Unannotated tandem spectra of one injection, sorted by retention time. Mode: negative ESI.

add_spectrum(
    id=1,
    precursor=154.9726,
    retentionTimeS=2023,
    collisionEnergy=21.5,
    peak_list={58.990: 120, 60.986: 313, 68.994: 187, 112.984: 999}
)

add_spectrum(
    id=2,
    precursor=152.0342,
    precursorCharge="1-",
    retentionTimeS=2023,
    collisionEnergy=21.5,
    peak_list={51.411: 17, 52.100: 21, 64.813: 20, 70.202: 188, 103.204: 19, 108.222: 21, 122.036: 31, 140.265: 21, 152.034: 999}
)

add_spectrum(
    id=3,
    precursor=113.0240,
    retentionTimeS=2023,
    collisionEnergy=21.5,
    peak_list={68.994: 999}
)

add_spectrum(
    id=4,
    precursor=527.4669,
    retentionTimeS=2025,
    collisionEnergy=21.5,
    peak_list={51.051: 11, 58.042: 10, 71.079: 34, 72.921: 9, 91.020: 24, 93.016: 17, 107.902: 9, 108.968: 10, 112.984: 24, 115.865: 10, 116.927: 14, 167.093: 9, 199.851: 12, 212.910: 26, 215.936: 11, 241.913: 28, 435.421: 37, 481.322: 13, 507.454: 11, 527.466: 999}
)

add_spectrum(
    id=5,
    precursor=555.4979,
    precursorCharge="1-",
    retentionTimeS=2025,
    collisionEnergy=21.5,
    peak_list={71.952: 12, 91.021: 20, 93.016: 18, 112.985: 13, 133.068: 15, 173.051: 10, 330.115: 12, 450.436: 13, 463.453: 47, 555.498: 999}
)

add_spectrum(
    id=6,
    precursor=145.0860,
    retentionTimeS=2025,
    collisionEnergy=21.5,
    peak_list={83.049: 311, 99.080: 194, 99.924: 65, 100.932: 336, 101.059: 334, 115.919: 999, 116.920: 88, 124.984: 40, 145.086: 279}
)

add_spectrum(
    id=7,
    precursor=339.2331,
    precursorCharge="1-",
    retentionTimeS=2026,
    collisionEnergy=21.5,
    peak_list={163.111: 37, 339.233: 999}
)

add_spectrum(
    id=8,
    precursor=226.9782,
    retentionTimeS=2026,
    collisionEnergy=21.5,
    peak_list={68.994: 81, 112.984: 999}
)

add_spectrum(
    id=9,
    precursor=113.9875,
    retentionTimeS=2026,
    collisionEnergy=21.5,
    peak_list={57.033: 33, 59.049: 54, 68.994: 999, 69.998: 883, 113.988: 155}
)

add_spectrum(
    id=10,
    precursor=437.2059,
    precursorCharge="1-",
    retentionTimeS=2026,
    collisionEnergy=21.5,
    peak_list={68.994: 95, 112.984: 999}
)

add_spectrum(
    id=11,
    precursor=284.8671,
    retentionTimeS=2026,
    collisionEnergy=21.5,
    peak_list={112.984: 65, 158.889: 113, 252.877: 999, 284.867: 42}
)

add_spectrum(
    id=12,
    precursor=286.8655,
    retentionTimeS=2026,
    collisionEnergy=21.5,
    peak_list={70.959: 89, 112.984: 92, 160.888: 85, 254.875: 999, 254.902: 49, 255.875: 60}
)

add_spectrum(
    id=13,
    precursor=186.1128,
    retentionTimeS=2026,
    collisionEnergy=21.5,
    peak_list={112.985: 41, 125.096: 608, 142.897: 147, 143.071: 24, 158.892: 244, 169.087: 30, 182.160: 25, 186.113: 999}
)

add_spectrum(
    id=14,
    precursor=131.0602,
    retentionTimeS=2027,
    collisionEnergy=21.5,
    peak_list={59.013: 28, 70.988: 135, 85.065: 96, 87.044: 188, 113.925: 34, 131.060: 999}
)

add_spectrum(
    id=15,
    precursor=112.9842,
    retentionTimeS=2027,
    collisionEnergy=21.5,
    peak_list={68.994: 999, 112.984: 88}
)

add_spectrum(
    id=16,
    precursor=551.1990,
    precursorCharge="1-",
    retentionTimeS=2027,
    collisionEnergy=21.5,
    peak_list={68.994: 106, 112.984: 999}
)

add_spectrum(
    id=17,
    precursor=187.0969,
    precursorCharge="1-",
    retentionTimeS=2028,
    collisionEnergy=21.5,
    peak_list={70.957: 18, 99.924: 89, 115.919: 64, 116.927: 38, 125.060: 30, 125.096: 446, 126.099: 25, 142.897: 170, 143.070: 26, 143.106: 21, 143.898: 203, 158.892: 313, 159.893: 321, 169.085: 32, 187.097: 999}
)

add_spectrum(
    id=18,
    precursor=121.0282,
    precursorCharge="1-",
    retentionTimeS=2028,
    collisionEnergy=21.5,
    peak_list={53.855: 23, 70.477: 86, 70.482: 79, 94.029: 34, 117.471: 23, 121.028: 999}
)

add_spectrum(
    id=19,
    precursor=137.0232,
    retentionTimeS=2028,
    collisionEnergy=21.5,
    peak_list={57.975: 48, 93.033: 999, 108.020: 118, 116.141: 42, 137.023: 941}
)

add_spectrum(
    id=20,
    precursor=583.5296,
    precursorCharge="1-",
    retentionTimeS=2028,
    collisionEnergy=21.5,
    peak_list={91.021: 44, 112.984: 28, 133.068: 38, 431.667: 19, 448.898: 22, 491.479: 28, 494.375: 19, 583.529: 999}
)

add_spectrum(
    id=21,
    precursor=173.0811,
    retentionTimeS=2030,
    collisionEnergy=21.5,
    peak_list={57.033: 57, 59.012: 104, 76.957: 48, 78.953: 68, 85.028: 27, 104.952: 33, 111.080: 487, 112.984: 127, 127.075: 37, 127.111: 60, 129.054: 28, 129.091: 48, 155.886: 43, 156.894: 39, 168.840: 26, 173.081: 999}
)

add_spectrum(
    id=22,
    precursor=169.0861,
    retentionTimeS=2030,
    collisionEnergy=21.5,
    peak_list={71.049: 97, 97.065: 132, 124.094: 80, 125.060: 115, 125.096: 999, 169.086: 619}
)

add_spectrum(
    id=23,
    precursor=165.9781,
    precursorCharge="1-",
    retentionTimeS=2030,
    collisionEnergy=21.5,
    peak_list={57.974: 6, 134.006: 9, 165.978: 999}
)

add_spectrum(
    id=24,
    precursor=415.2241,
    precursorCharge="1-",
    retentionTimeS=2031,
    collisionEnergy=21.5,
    peak_list={112.984: 999, 123.136: 484, 123.166: 553, 169.876: 515, 171.994: 624, 212.909: 779, 214.047: 600, 259.278: 462, 353.255: 491, 401.837: 611}
)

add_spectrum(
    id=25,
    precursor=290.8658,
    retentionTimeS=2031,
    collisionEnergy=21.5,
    peak_list={164.888: 114, 258.876: 999}
)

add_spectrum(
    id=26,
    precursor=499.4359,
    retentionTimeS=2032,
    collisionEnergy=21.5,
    peak_list={55.064: 15, 59.931: 16, 78.058: 14, 91.021: 29, 93.017: 29, 112.984: 83, 159.906: 15, 246.738: 18, 255.233: 23, 267.295: 18, 371.002: 20, 407.391: 42, 499.435: 999}
)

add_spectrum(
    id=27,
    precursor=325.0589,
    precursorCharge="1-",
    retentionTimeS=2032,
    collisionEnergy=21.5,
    peak_list={70.009: 49, 161.017: 14, 162.025: 317, 163.033: 156, 325.059: 999}
)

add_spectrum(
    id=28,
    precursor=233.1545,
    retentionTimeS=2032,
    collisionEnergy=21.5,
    peak_list={70.007: 59, 70.011: 29, 83.049: 15, 100.925: 12, 112.984: 119, 137.004: 17, 138.999: 276, 157.884: 39, 158.883: 18, 158.893: 34, 158.931: 18, 159.892: 52, 176.942: 17, 188.942: 57, 200.866: 46, 200.939: 179, 201.865: 30, 201.940: 183, 233.152: 999}
)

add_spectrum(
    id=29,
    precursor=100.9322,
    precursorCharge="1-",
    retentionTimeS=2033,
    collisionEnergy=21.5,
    peak_list={57.033: 35, 100.932: 999}
)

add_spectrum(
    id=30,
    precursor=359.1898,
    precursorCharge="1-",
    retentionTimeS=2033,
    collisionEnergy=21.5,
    peak_list={62.078: 200, 112.984: 444, 122.980: 210, 233.166: 999, 247.160: 212, 295.182: 437}
)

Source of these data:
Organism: Solanum lycopersicum
Acquired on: Thermo Q Exactive Plus Orbitrap
Study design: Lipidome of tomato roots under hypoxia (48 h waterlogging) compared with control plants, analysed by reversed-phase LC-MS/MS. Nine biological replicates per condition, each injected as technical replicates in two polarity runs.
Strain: Moneymaker
Extract: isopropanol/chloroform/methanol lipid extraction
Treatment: control (no waterlogging)
Material: roots
Method: C30 reversed phase, negative mode
Title: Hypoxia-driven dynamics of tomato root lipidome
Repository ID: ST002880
